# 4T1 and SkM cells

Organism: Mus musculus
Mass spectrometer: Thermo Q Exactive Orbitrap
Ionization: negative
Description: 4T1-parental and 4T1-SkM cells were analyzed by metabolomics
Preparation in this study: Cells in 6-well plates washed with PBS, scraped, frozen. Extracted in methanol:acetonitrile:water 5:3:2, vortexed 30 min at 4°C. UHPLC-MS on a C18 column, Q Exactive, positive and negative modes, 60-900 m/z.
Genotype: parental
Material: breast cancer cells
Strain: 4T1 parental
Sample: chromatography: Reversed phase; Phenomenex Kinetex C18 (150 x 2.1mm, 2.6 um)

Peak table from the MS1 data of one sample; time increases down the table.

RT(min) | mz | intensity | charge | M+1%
4.01 | 193.910 | 4.5e3 | - | -
4.01 | 185.092 | 5.4e3 | - | -
4.03 | 119.932 | 6.5e3 | - | -
4.03 | 317.890 | 6.0e3 | - | -
4.03 | 199.097 | 5.8e3 | - | -
4.03 | 119.923 | 4.4e3 | - | -
4.03 | 153.055 | 4.4e3 | - | -
4.04 | 296.820 | 6.9e4 | 1 | 28
4.04 | 292.837 | 6.8e4 | 1 | 20
4.04 | 372.809 | 2.1e4 | - | -
4.04 | 297.828 | 1.3e4 | - | -
4.04 | 199.850 | 1.2e4 | - | -
4.04 | 314.785 | 8.1e3 | - | -
4.04 | 125.899 | 6.9e3 | - | -
4.04 | 261.025 | 6.2e3 | - | -
4.04 | 290.945 | 5.4e3 | - | -
4.04 | 318.512 | 5.2e3 | - | -
4.04 | 150.055 | 4.8e3 | - | -
4.04 | 152.034 | 3.9e3 | - | -
4.04 | 97.974 | 3.6e3 | - | -
4.05 | 214.859 | 1.0e5 | - | -
4.05 | 99.924 | 2.2e4 | - | -
4.05 | 147.019 | 6.4e3 | - | -
4.05 | 163.039 | 4.6e3 | - | -
4.05 | 219.858 | 4.1e3 | - | -
4.05 | 197.118 | 4.3e3 | - | -
4.05 | 133.991 | 4.2e3 | - | -
4.06 | 215.859 | 1.1e4 | - | -
4.06 | 276.820 | 8.2e3 | - | -
4.06 | 163.024 | 4.3e3 | - | -
4.07 | 316.779 | 5.4e4 | - | -
4.07 | 187.133 | 4.5e3 | - | -
4.07 | 154.086 | 4.1e3 | - | -
4.07 | 120.034 | 3.4e3 | - | -
4.08 | 141.988 | 5.5e3 | - | -
4.09 | 141.984 | 2.2e4 | - | -
4.09 | 144.976 | 1.2e4 | - | -
4.09 | 158.949 | 7.8e3 | - | -
4.09 | 225.061 | 6.8e3 | - | -
4.09 | 394.867 | 6.6e3 | - | -
4.09 | 102.026 | 4.6e3 | - | -
4.11 | 218.852 | 5.6e4 | - | -
4.11 | 317.779 | 1.9e4 | - | -
4.11 | 121.051 | 1.4e4 | - | -
4.11 | 218.858 | 1.2e4 | - | -
4.11 | 318.778 | 6.1e3 | - | -
4.12 | 219.852 | 8.0e3 | - | -
4.12 | 394.756 | 7.5e3 | - | -
4.12 | 174.961 | 5.7e3 | - | -
4.12 | 138.986 | 4.9e3 | - | -
4.12 | 197.909 | 3.9e3 | - | -
4.12 | 170.081 | 3.8e3 | - | -
4.14 | 145.051 | 3.1e4 | - | -
4.14 | 131.035 | 1.2e4 | - | -
4.14 | 107.037 | 9.1e3 | - | -
4.14 | 201.077 | 4.5e3 | - | -
4.14 | 166.890 | 4.1e3 | - | -
4.14 | 107.035 | 4.4e4 | - | -
4.14 | 157.051 | 1.4e4 | - | -
4.14 | 147.067 | 1.0e4 | - | -
4.14 | 186.078 | 6.5e3 | - | -
4.14 | 108.044 | 6.1e3 | - | -
4.14 | 116.079 | 3.6e3 | - | -
4.15 | 133.059 | 4.3e3 | - | -
4.16 | 134.071 | 8.2e3 | - | -
4.16 | 172.062 | 4.2e3 | - | -
4.16 | 139.061 | 4.1e3 | - | -
4.17 | 150.066 | 3.1e4 | - | -
4.17 | 232.979 | 2.9e4 | - | -
4.17 | 163.062 | 2.9e4 | - | -
4.17 | 216.088 | 4.3e3 | - | -
4.17 | 161.082 | 3.5e3 | - | -
4.18 | 337.796 | 2.8e4 | - | -
4.18 | 334.797 | 2.4e4 | 1 | 15
4.18 | 342.798 | 1.7e4 | - | -
4.18 | 133.051 | 1.5e4 | - | -
4.18 | 171.067 | 1.5e4 | - | -
4.18 | 155.946 | 6.3e3 | - | -
4.18 | 165.077 | 6.2e3 | - | -
4.18 | 96.055 | 6.0e3 | - | -
4.18 | 164.082 | 5.6e3 | - | -
4.18 | 215.960 | 5.0e3 | - | -
4.18 | 135.066 | 4.6e3 | - | -
4.18 | 149.023 | 4.2e3 | - | -
4.19 | 218.963 | 2.0e4 | - | -
4.19 | 192.077 | 5.6e3 | - | -
4.19 | 187.888 | 3.4e3 | - | -
4.20 | 132.056 | 5.3e4 | - | -
4.20 | 160.051 | 1.2e4 | - | -
4.20 | 146.071 | 8.6e3 | - | -
4.20 | 200.903 | 6.8e3 | - | -
4.20 | 202.073 | 6.1e3 | - | -
4.20 | 320.837 | 4.6e3 | - | -
4.20 | 210.900 | 4.3e3 | - | -
4.20 | 241.870 | 4.0e3 | - | -
4.20 | 107.043 | 4.8e4 | - | -
4.20 | 338.795 | 3.0e4 | - | -
4.20 | 339.796 | 2.3e4 | - | -
4.20 | 108.055 | 7.1e3 | - | -
4.20 | 144.056 | 6.8e3 | - | -
4.20 | 180.077 | 6.6e3 | - | -
4.20 | 173.046 | 6.6e3 | - | -
4.20 | 153.066 | 5.9e3 | - | -
4.20 | 174.066 | 4.0e3 | - | -
4.21 | 340.796 | 4.6e4 | 1 | 18
4.21 | 200.858 | 1.4e4 | - | -
4.21 | 189.077 | 1.2e4 | - | -
4.21 | 162.030 | 5.2e3 | - | -
4.21 | 142.040 | 4.8e3 | - | -
4.21 | 146.045 | 4.4e3 | - | -
4.21 | 168.102 | 3.3e3 | - | -
4.22 | 196.072 | 4.9e3 | - | -
4.22 | 145.922 | 4.2e3 | - | -
4.22 | 207.088 | 4.0e3 | - | -
4.23 | 208.934 | 5.1e3 | - | -
4.23 | 130.094 | 5.0e3 | - | -
4.24 | 129.017 | 4.3e3 | - | -
4.25 | 125.054 | 5.0e3 | - | -
4.25 | 135.038 | 4.2e3 | - | -
4.25 | 206.905 | 6.0e3 | - | -
4.25 | 118.941 | 5.0e3 | - | -
4.26 | 118.950 | 1.4e4 | - | -
4.26 | 196.928 | 1.1e4 | - | -
4.26 | 246.960 | 1.0e4 | - | -
4.26 | 244.875 | 8.2e3 | - | -
4.26 | 157.011 | 7.9e3 | - | -
4.26 | 122.966 | 5.8e3 | - | -
4.26 | 149.054 | 4.8e3 | - | -
4.26 | 258.869 | 3.8e3 | - | -
4.27 | 164.956 | 7.8e4 | - | -
4.27 | 162.959 | 3.8e4 | - | -
4.27 | 206.897 | 2.0e4 | - | -
4.27 | 113.988 | 1.7e4 | - | -
4.27 | 180.972 | 1.6e4 | - | -
4.27 | 220.913 | 1.6e4 | - | -
4.27 | 156.954 | 1.5e4 | - | -
4.27 | 198.965 | 1.3e4 | - | -
4.27 | 186.938 | 9.1e3 | - | -
4.27 | 230.955 | 8.3e3 | - | -
4.27 | 114.989 | 7.3e3 | - | -
4.27 | 220.965 | 7.1e3 | - | -
4.27 | 270.942 | 7.0e3 | - | -
4.28 | 152.977 | 6.9e4 | - | -
4.28 | 166.993 | 4.9e4 | - | -
4.28 | 190.954 | 3.4e4 | - | -
4.28 | 218.949 | 2.8e4 | - | -
4.28 | 204.970 | 2.3e4 | - | -
4.28 | 142.019 | 2.0e4 | - | -
4.28 | 184.915 | 1.6e4 | - | -
4.28 | 188.939 | 1.6e4 | - | -
4.28 | 209.004 | 1.2e4 | - | -
4.28 | 200.910 | 1.0e4 | - | -
4.28 | 246.981 | 8.9e3 | - | -
4.28 | 104.952 | 7.7e3 | - | -
4.28 | 198.931 | 7.7e3 | - | -
4.28 | 232.944 | 7.6e3 | - | -
4.28 | 260.976 | 7.1e3 | - | -
4.28 | 184.875 | 5.9e3 | - | -
4.28 | 223.020 | 5.4e3 | - | -
4.28 | 118.968 | 4.8e3 | - | -
4.28 | 276.992 | 4.1e3 | - | -
4.28 | 282.958 | 3.5e3 | - | -
4.29 | 184.949 | 2.1e4 | - | -
4.29 | 194.988 | 2.0e4 | - | -
4.29 | 200.954 | 1.3e4 | - | -
4.29 | 150.961 | 8.3e3 | - | -
4.29 | 180.951 | 6.6e3 | - | -
4.29 | 262.976 | 6.1e3 | - | -
4.29 | 236.921 | 6.0e3 | - | -
4.29 | 248.960 | 5.7e3 | - | -
4.29 | 258.942 | 5.2e3 | - | -
4.29 | 142.943 | 4.2e3 | - | -
4.29 | 109.003 | 3.2e3 | - | -
4.30 | 102.955 | 2.2e4 | - | -
4.30 | 232.965 | 2.1e4 | - | -
4.30 | 228.931 | 1.3e4 | - | -
4.30 | 158.943 | 7.3e3 | - | -
4.30 | 244.971 | 6.9e3 | - | -
4.30 | 157.920 | 5.6e3 | - | -
4.30 | 254.926 | 5.6e3 | - | -
4.30 | 278.932 | 5.5e3 | - | -
4.30 | 176.046 | 5.2e3 | - | -
4.30 | 259.853 | 4.9e3 | - | -
4.30 | 236.861 | 4.3e3 | - | -
4.30 | 110.969 | 3.9e3 | - | -
4.30 | 230.880 | 3.6e3 | - | -
4.30 | 300.912 | 3.2e3 | - | -
4.31 | 181.009 | 2.6e4 | - | -
4.31 | 254.961 | 2.3e4 | - | -
4.31 | 224.915 | 6.2e3 | - | -
4.31 | 234.981 | 6.1e3 | - | -
4.31 | 268.942 | 5.1e3 | - | -
4.31 | 156.924 | 4.9e3 | - | -
4.31 | 272.958 | 4.3e3 | - | -
4.31 | 286.937 | 3.2e3 | - | -
4.31 | 240.945 | 2.3e4 | - | -
4.31 | 163.967 | 9.6e3 | - | -
4.31 | 180.925 | 7.5e3 | - | -
4.31 | 178.979 | 5.3e3 | - | -
4.31 | 264.916 | 5.1e3 | - | -
4.31 | 153.055 | 4.2e3 | - | -
4.31 | 256.854 | 3.7e3 | - | -
4.32 | 274.906 | 4.6e3 | - | -
4.32 | 177.982 | 4.4e3 | - | -
4.33 | 116.971 | 1.2e4 | - | -
4.33 | 83.032 | 5.4e3 | - | -
4.33 | 208.934 | 4.5e3 | - | -
4.33 | 125.928 | 4.5e3 | - | -
4.34 | 142.061 | 7.5e3 | - | -
4.34 | 138.018 | 6.0e3 | - | -
4.34 | 154.974 | 4.1e3 | - | -
4.34 | 197.067 | 3.9e3 | - | -
4.34 | 138.986 | 3.8e3 | - | -
4.35 | 131.035 | 7.8e3 | - | -
4.35 | 262.853 | 6.1e3 | - | -
4.35 | 108.027 | 5.5e3 | - | -
4.35 | 178.941 | 4.8e3 | - | -
4.35 | 253.987 | 4.0e3 | - | -
4.35 | 102.026 | 3.7e3 | - | -
4.35 | 111.038 | 3.4e3 | - | -
4.35 | 343.139 | 3.4e3 | - | -
4.36 | 262.819 | 4.4e3 | - | -
4.36 | 141.049 | 3.7e3 | - | -
4.36 | 377.005 | 3.6e3 | - | -
4.36 | 201.077 | 3.3e3 | - | -
4.37 | 188.887 | 5.1e3 | - | -
4.37 | 130.013 | 4.0e3 | - | -
4.37 | 210.900 | 3.7e3 | - | -
4.38 | 97.028 | 4.0e3 | - | -
4.38 | 87.027 | 5.2e3 | - | -
4.38 | 187.072 | 3.8e3 | - | -
4.38 | 112.022 | 3.5e3 | - | -
4.40 | 259.853 | 4.8e3 | - | -
4.40 | 109.003 | 4.4e3 | - | -
4.40 | 144.074 | 3.9e3 | - | -
4.40 | 135.066 | 3.7e3 | - | -
4.40 | 241.870 | 3.7e3 | - | -
4.40 | 150.055 | 3.4e3 | - | -
4.40 | 172.141 | 3.4e3 | - | -
4.40 | 391.021 | 3.3e3 | - | -
4.41 | 125.928 | 3.8e3 | - | -
4.41 | 130.094 | 3.6e3 | - | -
4.42 | 96.044 | 4.0e3 | - | -
4.42 | 156.943 | 3.9e3 | - | -
4.42 | 199.097 | 3.1e3 | - | -
4.43 | 172.097 | 3.9e3 | - | -
4.43 | 176.046 | 3.7e3 | - | -
4.44 | 200.067 | 4.3e3 | - | -
4.44 | 256.854 | 3.5e3 | - | -
4.44 | 172.027 | 3.5e3 | - | -
4.44 | 242.860 | 4.9e3 | - | -
4.44 | 138.018 | 4.5e3 | - | -
4.44 | 75.027 | 2.7e3 | - | -
4.45 | 174.961 | 4.3e3 | - | -
4.47 | 130.013 | 3.3e3 | - | -
4.47 | 187.133 | 3.0e3 | - | -
4.48 | 83.032 | 3.8e3 | - | -
4.48 | 178.979 | 3.5e3 | - | -
4.49 | 133.024 | 4.2e3 | - | -
4.50 | 208.934 | 4.5e3 | - | -
4.50 | 184.875 | 3.7e3 | - | -
4.50 | 235.100 | 3.7e3 | - | -
4.50 | 253.866 | 3.7e3 | - | -
4.51 | 129.018 | 5.6e3 | - | -
4.51 | 338.988 | 4.6e3 | - | -
4.51 | 120.037 | 4.2e3 | - | -
4.51 | 150.055 | 3.7e3 | - | -
4.51 | 154.086 | 3.2e3 | - | -
4.53 | 138.018 | 5.7e3 | - | -
4.53 | 102.026 | 3.9e3 | - | -
4.53 | 118.941 | 3.9e3 | - | -
4.53 | 189.888 | 2.9e3 | - | -
4.54 | 144.029 | 4.0e3 | - | -
4.54 | 185.092 | 3.7e3 | - | -
4.55 | 197.118 | 3.5e3 | - | -
4.56 | 138.018 | 6.0e3 | - | -
4.56 | 96.044 | 3.5e3 | - | -
4.56 | 108.055 | 4.2e3 | - | -
4.56 | 208.105 | 3.6e3 | - | -
4.56 | 162.030 | 3.4e3 | - | -
4.57 | 153.055 | 3.1e3 | - | -
4.58 | 161.011 | 3.6e3 | - | -
4.58 | 130.013 | 3.1e3 | - | -
4.59 | 141.049 | 3.7e3 | - | -
4.59 | 155.946 | 3.6e3 | - | -
4.59 | 258.868 | 3.3e3 | - | -
4.60 | 336.796 | 4.7e3 | - | -
4.60 | 138.986 | 4.2e3 | - | -
4.60 | 209.067 | 4.0e3 | - | -
4.60 | 158.949 | 3.8e3 | - | -
4.60 | 259.853 | 3.5e3 | - | -
4.60 | 208.934 | 3.5e3 | - | -
4.60 | 174.051 | 3.1e3 | - | -
4.60 | 272.861 | 3.0e3 | - | -
4.61 | 125.023 | 4.9e3 | - | -
4.61 | 139.039 | 4.5e3 | - | -
4.61 | 97.028 | 4.1e3 | - | -
4.61 | 172.027 | 3.8e3 | - | -
4.61 | 123.030 | 3.7e3 | - | -
4.62 | 254.865 | 6.1e3 | - | -
4.62 | 253.866 | 5.1e3 | - | -
4.62 | 118.941 | 3.6e3 | - | -
4.62 | 163.024 | 3.0e3 | - | -
4.63 | 100.998 | 4.8e3 | - | -
4.63 | 110.974 | 3.9e3 | - | -
4.64 | 123.007 | 4.5e3 | - | -
4.64 | 111.038 | 3.8e3 | - | -
4.64 | 116.958 | 2.9e3 | - | -
4.65 | 141.988 | 4.6e3 | - | -
4.65 | 138.055 | 4.2e3 | - | -
4.65 | 211.133 | 3.7e3 | - | -
4.65 | 236.921 | 3.2e3 | - | -
4.65 | 201.112 | 2.9e3 | - | -
4.65 | 185.092 | 2.8e3 | - | -
4.66 | 199.097 | 3.6e3 | - | -
4.67 | 138.018 | 5.1e3 | - | -
4.67 | 171.047 | 4.0e3 | - | -
4.67 | 129.004 | 2.8e3 | - | -
4.67 | 187.133 | 2.5e3 | - | -
4.68 | 365.218 | 3.6e3 | - | -
4.68 | 112.026 | 3.6e3 | - | -
4.68 | 167.070 | 3.3e3 | - | -
4.68 | 155.081 | 3.3e3 | - | -
4.69 | 162.030 | 4.3e3 | - | -
4.69 | 351.203 | 5.4e3 | - | -
4.71 | 158.949 | 3.4e3 | - | -
4.71 | 75.027 | 3.1e3 | - | -
4.71 | 269.983 | 2.8e3 | - | -
4.72 | 206.905 | 4.8e3 | - | -
4.72 | 138.017 | 4.7e3 | - | -
4.72 | 295.831 | 3.9e3 | - | -
4.72 | 144.074 | 3.7e3 | - | -
4.72 | 157.920 | 3.6e3 | - | -
4.72 | 97.028 | 3.4e3 | - | -
4.73 | 342.798 | 4.7e3 | - | -
4.73 | 173.046 | 3.8e3 | - | -
4.73 | 185.056 | 3.8e3 | - | -
4.74 | 169.122 | 4.2e3 | - | -
4.75 | 144.110 | 4.5e3 | - | -
4.75 | 197.067 | 3.5e3 | - | -
4.75 | 246.960 | 3.0e3 | - | -
4.75 | 85.998 | 3.9e3 | - | -
4.75 | 142.943 | 3.4e3 | - | -
4.75 | 109.014 | 3.3e3 | - | -
4.75 | 164.034 | 2.8e3 | - | -
4.76 | 136.014 | 4.4e3 | - | -
4.76 | 134.071 | 4.2e3 | - | -
4.77 | 161.011 | 4.3e3 | - | -
4.77 | 228.932 | 4.2e3 | - | -
4.79 | 163.039 | 3.8e3 | - | -
4.79 | 145.061 | 3.5e3 | - | -
4.80 | 129.018 | 5.0e3 | - | -
4.80 | 120.037 | 4.2e3 | - | -
4.80 | 76.957 | 4.2e3 | - | -
4.81 | 147.019 | 4.2e3 | - | -
4.81 | 130.013 | 3.7e3 | - | -
4.81 | 208.072 | 3.6e3 | - | -
4.82 | 138.018 | 5.4e3 | - | -
4.82 | 122.966 | 4.3e3 | - | -
4.82 | 172.027 | 4.2e3 | - | -
4.82 | 107.037 | 3.9e3 | - | -
4.82 | 104.952 | 3.6e3 | - | -
4.83 | 200.903 | 3.8e3 | - | -
4.83 | 110.974 | 3.3e3 | - | -
4.83 | 208.105 | 3.3e3 | - | -
4.83 | 351.203 | 3.1e3 | - | -
4.84 | 109.014 | 4.2e3 | - | -
4.84 | 185.092 | 4.1e3 | - | -
4.84 | 198.931 | 3.7e3 | - | -
4.84 | 172.142 | 3.6e3 | - | -
4.84 | 230.955 | 3.4e3 | - | -
4.84 | 102.063 | 3.2e3 | - | -
4.84 | 123.044 | 3.1e3 | - | -
4.84 | 167.070 | 3.1e3 | - | -
4.85 | 91.029 | 8.3e4 | - | -
4.85 | 209.067 | 4.5e3 | - | -
4.85 | 129.017 | 3.6e3 | - | -
4.85 | 75.027 | 3.3e3 | - | -
4.85 | 125.054 | 3.2e3 | - | -
4.87 | 187.072 | 4.7e3 | - | -
4.87 | 197.118 | 4.2e3 | - | -
4.87 | 83.032 | 4.2e3 | - | -
4.87 | 377.005 | 3.7e3 | - | -
4.87 | 250.867 | 3.3e3 | - | -
4.87 | 402.995 | 3.2e3 | - | -
4.87 | 123.030 | 3.1e3 | - | -
4.87 | 130.013 | 4.2e3 | - | -
4.88 | 254.865 | 3.8e3 | - | -
4.88 | 180.925 | 3.3e3 | - | -
4.89 | 96.055 | 2.8e3 | - | -
4.90 | 117.037 | 3.1e3 | - | -
4.90 | 139.075 | 3.0e3 | - | -
4.91 | 180.077 | 4.4e3 | - | -
4.91 | 149.023 | 3.8e3 | - | -
4.92 | 138.018 | 5.1e3 | - | -
4.92 | 116.078 | 4.3e3 | - | -
4.93 | 110.969 | 4.1e3 | - | -
4.93 | 274.880 | 3.1e3 | - | -
4.93 | 75.018 | 3.0e3 | - | -
4.94 | 184.889 | 3.3e3 | - | -
4.94 | 209.067 | 4.1e3 | - | -
4.94 | 118.941 | 3.1e3 | - | -
4.94 | 158.045 | 3.1e3 | - | -
4.96 | 135.038 | 4.0e3 | - | -
4.96 | 96.044 | 3.9e3 | - | -
